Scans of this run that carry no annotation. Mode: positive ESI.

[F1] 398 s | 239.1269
  172.1004   100
  163.0780   97
  87.0505   90
  223.0953   67
  166.1121   57
  223.1309   52
  215.0036   50
  117.0926   49
  193.1060   48
  180.0641   44
  211.1148   44
  173.1080   43
  177.1334   43
  173.0270   42

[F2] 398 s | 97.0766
  97.0764   100
  87.5874   24

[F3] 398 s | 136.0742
  136.0755   100
  109.0745   34
  119.0608   30
  92.8615   28

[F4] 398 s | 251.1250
  251.1270   100
  206.1697   43
  114.8914   35
  168.0885   33
  168.1220   31
  193.1171   31
  80.9471   31
  192.0768   29
  172.1180   27
  234.1177   27
  205.9128   23

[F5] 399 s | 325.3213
  158.9658   100
  325.3198   59
  90.9771   44
  284.8145   31
  169.1938   29
  259.1097   28
  175.0363   27
  80.9544   26
  197.0745   25
  132.9852   24
  191.0782   24
  139.1515   24
  200.1904   23
  227.0986   22

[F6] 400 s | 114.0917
  114.0911   100
  95.8590   12

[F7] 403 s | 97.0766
  97.0757   100

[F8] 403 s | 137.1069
  137.1067   100
  136.0921   35
  136.0748   33
  136.0195   19

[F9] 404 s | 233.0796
  233.0825   100
  172.0967   30
  87.0442   10
  96.9199   10
  216.1280   10
  189.0748   9
  192.1325   9
  150.0591   9
  164.0002   9
  202.1279   9
  175.0970   8
  191.1307   8
  191.0950   8
  193.0955   7

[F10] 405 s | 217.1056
  217.1043   100
  90.9797   44
  80.9493   39
  148.9797   36
  158.1014   27
  146.0723   23
  181.8324   19
  80.8740   18
  172.0664   18
  190.0958   17
  141.0626   16
  148.9409   15
  144.1013   15
  202.1025   15

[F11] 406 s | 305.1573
  305.1569   100
  244.1032   11
  289.2830   11
  263.1193   10
  145.1198   10
  236.9314   10
  291.0593   9
  176.1456   9
  144.1347   9
  303.1400   9
  189.1074   9
  125.0994   8
  113.0641   8
  303.1663   8

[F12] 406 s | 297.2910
  184.8877   100
  297.2938   80
  184.9799   66
  250.1572   66
  167.1185   64
  134.9990   61
  197.1640   57
  280.1765   57
  162.9984   56
  281.2158   55
  180.0085   49
  195.1202   49
  256.0912   45
  229.0053   44

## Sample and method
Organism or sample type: Homo sapiens
MS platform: maXis (Bruker Daltonics maXis series)
Preparation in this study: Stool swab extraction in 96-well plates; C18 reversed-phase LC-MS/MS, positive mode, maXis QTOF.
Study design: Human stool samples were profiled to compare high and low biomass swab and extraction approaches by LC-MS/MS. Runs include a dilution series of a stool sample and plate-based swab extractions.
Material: human stool
Study: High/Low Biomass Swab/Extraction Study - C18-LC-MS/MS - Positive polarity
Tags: HighBiomass, LowBiomass
